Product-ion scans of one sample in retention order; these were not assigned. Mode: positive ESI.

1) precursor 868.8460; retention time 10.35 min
262.2538 20
264.2690 3
392.3867 1
584.5761 1
586.5936 2
612.6069 22
868.8463 100

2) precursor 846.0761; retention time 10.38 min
537.5001 7
547.4670 36
548.4788 100
551.5123 7
563.5032 11
599.5104 30
600.4966 45
603.5434 56
828.7058 18
828.7415 26

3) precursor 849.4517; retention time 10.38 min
547.4716 7
549.4861 10
550.4933 5
551.5036 56
552.5059 25
575.5034 100
576.5084 49
577.5128 5
603.5341 10
604.5393 7

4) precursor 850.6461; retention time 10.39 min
548.4736 7
549.4845 8
550.4905 9
551.4998 27
552.5057 49
553.5085 44
575.5045 27
576.5061 95
577.5118 100
579.5253 5
604.5392 10
605.5405 12

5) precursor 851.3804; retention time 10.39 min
548.4767 11
549.4785 13
550.4882 8
551.5004 25
552.5088 35
552.5485 5
553.5086 42
575.5060 29
576.5070 98
577.5129 100
578.5182 9
579.5272 7
604.5307 6
605.5377 12

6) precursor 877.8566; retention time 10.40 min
575.5006 19
576.5066 47
577.5117 100
578.5170 100
579.5259 74
580.5284 54
601.5155 18
602.5227 44
603.5264 88
604.5287 75
605.5415 4
860.7691 23
875.0115 5

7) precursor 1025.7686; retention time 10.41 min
195.0361 100
603.5282 16
955.7363 5
955.7626 9
1025.7681 72

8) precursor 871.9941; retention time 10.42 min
239.2398 17
262.2627 54
317.2468 22
527.4630 26
545.5022 52
573.4871 99
574.4716 20
574.4932 49
575.4964 20
575.5302 40
576.5002 34
577.5167 98
600.4935 48
600.5245 100
601.5162 55
602.5110 48
854.7431 65
857.7681 76

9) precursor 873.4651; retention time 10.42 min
263.2570 7
552.5113 7
573.4824 11
575.5004 100
576.5057 75
577.5143 44
599.5047 56
600.5029 50
601.5153 68
602.5231 15
838.7236 7
855.7206 7
855.7507 7
856.7445 15
857.7552 9

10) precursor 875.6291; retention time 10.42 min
575.5038 57
576.5072 86
577.5187 56
578.5222 84
601.5194 57
602.5230 100
604.5370 7
858.7631 18

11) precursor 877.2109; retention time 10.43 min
575.4991 24
576.5066 73
577.5120 100
578.5226 69
579.5253 73
601.5198 18
602.5224 75
603.5257 92
604.5390 5
605.5380 4
859.7673 18

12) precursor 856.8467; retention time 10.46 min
264.2687 18
509.4944 9
535.5016 3
537.4780 6
563.5004 5
573.4856 6
574.4863 4
575.5049 3
577.5148 3
590.4296 3
597.4835 3
599.5023 45
600.6040 13
601.5269 4
611.5605 2
839.7277 2
839.7527 5
856.8467 100

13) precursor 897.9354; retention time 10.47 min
576.4995 6
598.4877 6
599.5023 54
600.5051 100
601.5145 8
602.5229 5
603.5307 4
615.4995 5
880.7406 36
883.7706 12

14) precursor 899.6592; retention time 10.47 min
551.5018 9
552.5070 13
577.5230 4
578.5204 6
599.5029 38
600.5049 59
601.5172 69
602.5210 100
603.5363 11
625.5203 5
626.5200 10
881.7519 4
882.7578 45
883.7756 5

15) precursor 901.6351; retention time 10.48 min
263.2369 6
599.5021 44
600.5062 52
601.5173 90
602.5205 90
603.5331 100
604.5363 91
605.5495 4
606.5511 4
627.5329 5
628.5363 8
866.7659 7
883.7729 11
884.7755 50
898.9426 5

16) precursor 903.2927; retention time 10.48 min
599.5036 9
600.5059 32
601.5128 54
602.5215 70
603.5267 100
604.5373 82
605.5400 94
628.5364 4
629.5394 6
867.7680 6
885.7799 42

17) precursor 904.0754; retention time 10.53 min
600.5035 5
601.5135 18
602.5191 29
603.5292 66
604.5350 100
605.5406 32
606.5446 28
629.5410 5
630.5433 4
886.7858 22

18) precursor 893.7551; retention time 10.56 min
239.2364 10
265.2524 6
313.2741 6
549.4880 24
551.5010 68
575.7033 5
577.5174 90
579.5306 5
605.5477 23
893.7504 100

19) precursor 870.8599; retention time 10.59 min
264.2689 21
392.3868 2
523.5048 2
561.5338 1
573.4865 7
575.5073 2
588.4900 1
599.4917 4
599.5148 5
613.4693 2
614.4874 2
614.6213 21
685.5999 1
853.7138 2
853.7434 1
853.7960 2
870.8606 100

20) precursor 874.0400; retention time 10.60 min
573.4986 5
574.4800 6
575.5014 51
576.5048 100
578.5137 7
599.5047 22
600.5051 55
601.5233 5
602.5281 8
838.7518 5
856.7445 36

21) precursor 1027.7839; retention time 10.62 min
116.9655 6
195.0367 95
195.0606 9
341.2890 12
599.4888 21
603.5273 100
629.5513 50
651.5419 35
677.5363 22
679.5535 85
679.6003 11
681.5737 11
681.6068 38
907.7673 25
961.8216 39
1027.7815 51

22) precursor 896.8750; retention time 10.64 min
262.2527 16
264.2690 8
575.4999 4
597.4893 3
599.5016 62
601.5202 4
612.6063 12
614.6202 9
640.6379 3
879.7405 19
896.8766 100

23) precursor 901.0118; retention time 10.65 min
599.5020 15
601.5178 100
602.5211 5
603.5333 71
883.7715 20

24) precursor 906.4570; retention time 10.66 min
263.2358 5
265.2514 6
339.2885 5
341.3029 4
575.4995 7
577.5139 6
601.5131 29
602.5223 21
603.5275 75
604.5323 74
605.5420 100
606.5453 74
607.5547 46
608.5587 33
629.5490 8
885.7828 5
888.7999 11
902.8072 7

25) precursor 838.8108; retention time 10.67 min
523.4718 5
537.4858 35
551.5027 44
565.5174 100
579.5322 30
593.5509 8

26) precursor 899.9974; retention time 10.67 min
591.5349 10
599.5030 30
600.5064 61
601.5177 56
602.5224 100
603.5328 11
617.5453 5
882.7620 40

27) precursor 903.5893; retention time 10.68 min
601.5173 65
602.5209 68
603.5326 100
604.5359 87
605.5483 58
606.5516 55
630.5513 5
885.7858 4
886.7922 15

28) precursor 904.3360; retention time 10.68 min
601.5182 31
602.5222 63
603.5338 52
604.5370 100
605.5490 28
606.5527 55
630.5522 4
886.7940 11

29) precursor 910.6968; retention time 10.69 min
262.2527 4
315.2690 5
561.5229 100
563.5378 53
589.5566 7
611.5394 27
613.5532 62
625.5110 4
626.6205 5
637.5590 4
651.5303 37
653.5453 4
893.7936 85
908.7753 13

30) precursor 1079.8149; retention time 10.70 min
116.9682 6
195.0365 100
1079.8212 68

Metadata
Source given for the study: Homo sapiens/Rattus norvegicus
Method: QTOF positive mode
Dataset: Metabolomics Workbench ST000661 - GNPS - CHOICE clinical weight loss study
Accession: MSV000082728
